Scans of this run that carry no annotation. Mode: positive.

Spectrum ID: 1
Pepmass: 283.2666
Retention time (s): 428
Mass	relative abundance
69.077	483
79.060	323
81.076	566
83.091	714
93.076	826
95.091	865
97.070	557
97.107	712
107.091	920
109.107	407
121.106	846
125.101	296
135.121	999
139.116	306
149.138	752
163.152	399
167.114	366
281.250	296
END

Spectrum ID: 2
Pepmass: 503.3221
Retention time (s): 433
Mass	relative abundance
131.077	51
160.064	22
184.078	22
188.153	23
194.110	32
201.102	22
222.128	26
252.149	26
341.309	25
389.258	19
461.266	24
467.311	533
467.813	234
468.318	80
500.375	46
501.318	38
501.351	74
503.322	999
END

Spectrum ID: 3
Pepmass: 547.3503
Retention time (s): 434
Mass	relative abundance
86.103	14
103.044	13
104.112	51
117.094	18
146.986	27
175.135	15
184.079	99
236.079	17
375.198	15
433.242	13
487.283	103
488.282	32
511.337	35
511.843	21
518.347	28
518.855	17
545.361	12
547.349	999
END

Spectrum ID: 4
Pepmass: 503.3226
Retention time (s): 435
Mass	relative abundance
131.074	54
201.104	21
222.133	24
350.244	22
461.260	36
467.310	341
467.813	177
468.316	31
468.826	23
500.389	24
501.357	127
503.322	999
END

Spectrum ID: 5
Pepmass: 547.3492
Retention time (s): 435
Mass	relative abundance
86.101	18
104.112	60
117.096	24
146.985	23
175.130	16
184.077	172
236.081	14
341.311	24
375.205	29
433.248	26
487.283	185
488.283	21
511.339	41
511.835	26
519.344	18
545.301	14
545.368	17
547.349	999
END

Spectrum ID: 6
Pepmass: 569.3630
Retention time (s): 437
Mass	relative abundance
165.094	77
513.297	39
533.350	51
567.345	26
569.361	999
END

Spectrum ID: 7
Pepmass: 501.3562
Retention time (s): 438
Mass	relative abundance
131.074	34
467.313	260
467.815	148
468.314	58
481.333	42
487.329	38
498.330	51
498.366	64
499.331	217
499.375	199
501.355	999
END

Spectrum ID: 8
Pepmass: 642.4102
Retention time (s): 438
Mass	relative abundance
131.075	143
165.095	263
261.226	41
277.221	33
279.236	74
295.229	49
321.242	42
343.228	50
346.273	72
357.234	55
469.369	433
470.370	99
606.400	275
606.897	170
607.397	80
639.400	33
639.489	34
642.407	999
END

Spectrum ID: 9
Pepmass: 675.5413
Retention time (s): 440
Mass	relative abundance
95.091	70
109.108	53
121.105	42
123.122	47
161.134	34
173.123	70
243.214	58
261.225	240
279.234	999
280.239	222
293.258	32
297.245	245
298.250	61
311.261	54
329.275	79
672.416	66
672.913	31
673.422	42
END

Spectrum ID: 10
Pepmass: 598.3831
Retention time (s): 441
Mass	relative abundance
103.079	21
117.097	33
131.075	78
175.143	19
562.375	118
562.871	97
563.365	34
563.877	17
598.382	999
END

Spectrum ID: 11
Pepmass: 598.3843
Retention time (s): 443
Mass	relative abundance
117.097	28
131.075	45
151.100	12
175.138	22
193.126	12
233.178	14
243.215	12
371.242	12
457.341	15
562.372	71
562.872	44
563.385	24
569.381	26
569.885	12
595.378	14
595.407	19
596.347	12
598.384	999
END

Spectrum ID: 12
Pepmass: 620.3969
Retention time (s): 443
Mass	relative abundance
99.086	22
103.044	16
115.080	12
117.094	21
131.075	34
135.121	15
157.129	15
175.138	30
233.176	19
255.166	13
463.252	13
539.999	21
584.388	44
584.884	14
591.394	21
591.893	12
617.436	25
620.394	999
END

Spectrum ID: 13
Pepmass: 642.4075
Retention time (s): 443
Mass	relative abundance
99.085	33
103.044	15
115.081	16
117.097	42
157.128	16
165.096	53
175.137	38
199.027	16
313.199	15
333.155	18
449.236	15
469.367	55
606.386	27
606.898	21
607.397	18
613.403	41
613.905	27
642.409	999
END

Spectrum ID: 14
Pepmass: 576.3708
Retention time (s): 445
Mass	relative abundance
103.044	9
117.097	19
131.074	15
175.139	14
313.202	11
375.201	10
491.278	9
505.327	9
540.358	33
540.860	27
541.357	20
547.365	22
547.864	14
557.345	11
573.368	20
576.368	999
END

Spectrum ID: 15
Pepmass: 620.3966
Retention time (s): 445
Mass	relative abundance
103.045	18
117.095	42
131.075	20
165.096	45
175.137	27
289.128	18
333.241	14
521.292	19
540.007	22
579.343	14
584.390	27
584.878	28
591.397	26
591.897	21
617.345	16
617.435	34
618.369	17
620.394	999
END

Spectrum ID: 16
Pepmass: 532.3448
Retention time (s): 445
Mass	relative abundance
103.080	32
117.098	17
121.109	20
131.075	79
201.101	24
496.275	20
496.334	415
496.835	227
497.332	81
529.387	18
530.353	17
532.344	999
END

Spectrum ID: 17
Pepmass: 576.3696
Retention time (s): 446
Mass	relative abundance
99.085	9
103.043	11
108.090	7
115.082	10
117.094	20
157.108	6
175.136	9
184.078	8
233.179	8
375.199	12
433.245	20
491.287	14
540.362	15
540.856	9
547.364	30
547.864	12
573.343	8
576.369	999
END

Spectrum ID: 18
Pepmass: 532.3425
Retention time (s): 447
Mass	relative abundance
117.095	26
131.076	38
327.181	24
389.257	20
403.238	18
471.291	18
496.249	17
496.335	422
496.834	328
497.337	101
497.844	33
505.337	22
529.344	27
532.342	999
END

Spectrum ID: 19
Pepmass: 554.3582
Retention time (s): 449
Mass	relative abundance
99.085	20
117.096	31
133.088	22
175.137	17
389.212	36
447.262	18
518.346	28
518.848	38
525.350	64
525.849	27
551.358	20
551.676	20
552.348	15
554.356	999
END

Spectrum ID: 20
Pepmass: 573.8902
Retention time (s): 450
Mass	relative abundance
117.096	904
133.091	999
175.137	668
184.078	885
277.218	528
433.239	611
491.279	770
540.322	484
547.367	834
547.869	547
571.389	993
END

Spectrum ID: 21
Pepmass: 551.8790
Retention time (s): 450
Mass	relative abundance
117.095	340
175.144	311
184.079	351
389.211	308
447.264	702
505.304	746
525.360	999
525.852	409
END

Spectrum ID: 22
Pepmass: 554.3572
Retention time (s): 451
Mass	relative abundance
117.093	14
157.130	11
331.175	11
389.222	16
447.255	19
505.328	12
518.345	20
525.353	42
525.857	18
526.360	13
551.346	12
554.356	999
END

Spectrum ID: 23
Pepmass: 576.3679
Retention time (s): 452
Mass	relative abundance
117.097	31
547.369	29
573.359	62
574.348	30
576.368	999
END

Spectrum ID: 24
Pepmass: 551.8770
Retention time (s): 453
Mass	relative abundance
117.059	251
117.097	325
175.136	237
233.178	319
389.221	364
447.255	341
448.258	231
505.295	305
525.355	999
525.867	248
END

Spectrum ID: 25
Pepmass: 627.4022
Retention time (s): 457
Mass	relative abundance
99.087	11
103.044	12
117.096	38
175.137	22
233.180	13
313.204	9
335.198	11
361.183	23
419.232	23
447.297	8
477.271	10
535.311	15
591.393	16
591.900	10
593.349	13
598.402	25
598.904	13
627.403	999
END

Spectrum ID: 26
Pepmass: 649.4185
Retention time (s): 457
Mass	relative abundance
99.087	16
117.096	49
157.107	11
175.137	17
233.177	26
313.203	16
335.256	20
389.244	12
405.221	14
471.384	28
579.335	22
613.411	19
620.409	26
620.915	15
637.380	15
646.433	13
647.451	27
649.417	999
END

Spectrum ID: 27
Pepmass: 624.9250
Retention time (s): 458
Mass	relative abundance
99.086	125
103.045	135
117.096	324
175.137	324
303.144	134
313.204	90
389.256	90
419.228	102
487.324	91
535.303	133
540.002	110
591.400	92
591.899	122
593.348	199
598.405	154
621.420	150
622.031	999
623.029	243
END

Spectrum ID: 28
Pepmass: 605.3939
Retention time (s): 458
Mass	relative abundance
99.086	15
103.043	12
117.095	21
165.095	96
166.097	9
175.139	25
233.178	13
317.164	11
375.204	15
431.390	14
433.245	11
547.364	10
569.375	15
569.878	16
576.386	24
576.897	17
603.416	17
605.390	999
END

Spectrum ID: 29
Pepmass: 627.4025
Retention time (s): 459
Mass	relative abundance
99.086	12
117.096	48
175.137	34
205.113	13
233.180	15
303.144	11
313.203	10
361.189	10
389.252	20
419.231	12
477.269	14
487.326	9
535.310	18
593.347	10
598.401	27
598.904	15
625.398	9
627.403	999
END

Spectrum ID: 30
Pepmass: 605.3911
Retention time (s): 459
Mass	relative abundance
99.086	12
103.043	13
115.079	10
117.096	24
165.095	100
166.099	16
175.139	19
233.177	11
375.205	15
431.395	14
433.245	15
491.286	14
547.357	10
569.383	10
576.383	19
576.898	16
603.393	13
605.391	999
END

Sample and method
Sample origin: Mus musculus
MS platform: impact
Infection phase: post
Treatment: Trypanosoma cruzi infection (CL+Luc)
Method: LC-MS C18 positive ESI, maXis Impact
Latitude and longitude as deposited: 32.84 N, 117.26 W
Time: day 28 post-infection
Material: feces
Health: Chagas disease (infected)
Extract: 50% methanol
